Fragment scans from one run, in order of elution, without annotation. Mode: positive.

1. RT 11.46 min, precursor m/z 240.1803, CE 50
```
(52.4095 100)
(82.3716 88)
```

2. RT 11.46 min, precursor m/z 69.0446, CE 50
```
(43.2688 11)
(63.4873 12)
(69.0448 100)
```

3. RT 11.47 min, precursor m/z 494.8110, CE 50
```
(70.5210 85)
(76.5995 95)
(94.6871 100)
(100.7509 81)
(128.7529 85)
(239.3369 97)
(373.4704 91)
```

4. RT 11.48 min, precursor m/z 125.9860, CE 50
```
(79.0538 16)
(84.9602 19)
(108.0443 100)
```

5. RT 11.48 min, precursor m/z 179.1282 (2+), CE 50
```
(59.6960 34)
(67.7856 34)
(77.3620 35)
(83.0951 31)
(84.0808 100)
(256.7884 39)
```

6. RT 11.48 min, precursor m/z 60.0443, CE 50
```
(42.0338 3)
(43.0178 39)
(60.0443 100)
```

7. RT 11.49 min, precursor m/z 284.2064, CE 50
```
(89.0600 99)
(90.3850 100)
(129.7990 100)
(246.3368 97)
(251.8196 94)
```

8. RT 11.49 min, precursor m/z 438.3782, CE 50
```
(66.0854 89)
(74.8894 82)
(123.9224 96)
(167.9255 94)
(229.1913 100)
```

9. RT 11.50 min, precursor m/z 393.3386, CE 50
```
(141.1193 31)
(159.8200 32)
(309.0088 32)
(322.2517 100)
```

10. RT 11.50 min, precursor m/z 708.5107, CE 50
```
(76.9261 41)
(234.0026 42)
(327.0771 100)
(383.1415 86)
(388.0295 44)
(495.2635 98)
(551.3265 87)
(586.3345 45)
```

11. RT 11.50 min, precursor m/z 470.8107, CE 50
```
(84.9719 81)
(186.1628 77)
(199.4209 100)
```

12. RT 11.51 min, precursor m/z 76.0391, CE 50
```
(58.0655 100)
(62.7211 97)
```

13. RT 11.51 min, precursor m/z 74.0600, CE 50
```
(46.0651 100)
(74.0601 5)
```

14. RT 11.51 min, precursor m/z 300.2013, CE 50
```
(76.5177 90)
(142.0094 100)
(241.1210 84)
```

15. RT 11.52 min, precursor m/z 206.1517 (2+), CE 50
```
(58.0651 26)
(59.0728 1)
(60.0808 8)
(69.0332 1)
(70.0651 16)
(84.0807 27)
(98.0966 1)
(128.1072 4)
(138.0914 3)
(143.1544 1)
(183.1490 4)
(184.1573 4)
(195.1497 2)
(206.1519 100)
(215.1411 1)
(240.1722 1)
(241.1543 8)
(284.1982 1)
```

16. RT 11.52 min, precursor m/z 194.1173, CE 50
```
(58.0652 30)
(107.0494 24)
(135.0440 100)
(158.8383 9)
(194.1175 69)
```

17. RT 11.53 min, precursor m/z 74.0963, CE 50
```
(46.0651 10)
(74.0964 100)
```

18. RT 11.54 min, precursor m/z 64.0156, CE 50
```
(46.2512 100)
```

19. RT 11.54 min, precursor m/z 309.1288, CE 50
```
(59.0489 100)
(60.4927 44)
(74.6124 48)
(77.2374 45)
(92.6737 47)
(94.1591 49)
(180.6524 50)
(221.2578 47)
(288.3829 49)
```

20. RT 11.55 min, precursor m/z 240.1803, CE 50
```
(64.0697 85)
(144.0425 100)
```

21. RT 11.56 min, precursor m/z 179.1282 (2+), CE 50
```
(57.4130 12)
(57.8957 15)
(64.5444 12)
(67.0542 25)
(70.0652 51)
(81.5401 12)
(82.9012 13)
(84.0807 100)
(85.0649 26)
(92.0782 14)
(93.1019 14)
(110.1328 13)
(147.6119 25)
(152.0707 29)
(179.1291 35)
(183.1497 17)
(228.1724 37)
(229.1545 21)
```

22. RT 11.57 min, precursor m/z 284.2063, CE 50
```
(86.9246 96)
(127.8974 98)
(162.0530 88)
(279.1188 100)
```

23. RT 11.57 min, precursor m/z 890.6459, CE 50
```
(831.4686 100)
```

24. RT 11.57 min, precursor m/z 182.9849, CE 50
```
(59.1959 72)
(61.1620 71)
(73.5445 72)
(97.9687 90)
(113.9639 100)
(154.5878 71)
```

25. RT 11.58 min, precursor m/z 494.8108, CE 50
```
(65.8210 74)
(107.2670 78)
(109.8707 91)
(169.5624 100)
(212.0367 79)
```

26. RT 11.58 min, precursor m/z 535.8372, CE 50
```
(70.3279 86)
(99.0529 83)
(183.0181 100)
```

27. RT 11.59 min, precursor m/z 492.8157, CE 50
```
(67.0652 88)
(71.0520 93)
(284.0002 95)
(348.3501 100)
```

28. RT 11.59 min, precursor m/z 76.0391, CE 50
```
(41.2069 84)
(41.3347 100)
(42.4688 87)
(59.5473 88)
```

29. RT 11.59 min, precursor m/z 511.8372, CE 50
```
(66.7696 85)
(84.0444 99)
(88.7868 96)
(145.6774 100)
(263.6354 98)
```

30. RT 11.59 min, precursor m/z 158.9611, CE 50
```
(44.0494 100)
(47.0222 78)
(47.9602 88)
(72.0810 98)
(72.9537 75)
```

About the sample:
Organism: Homo sapiens (uninfected)
MS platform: Thermo Orbitrap Exploris 240
Material: red blood cells
Health: uninfected
Time: 8 h
Dose: 41 µM
This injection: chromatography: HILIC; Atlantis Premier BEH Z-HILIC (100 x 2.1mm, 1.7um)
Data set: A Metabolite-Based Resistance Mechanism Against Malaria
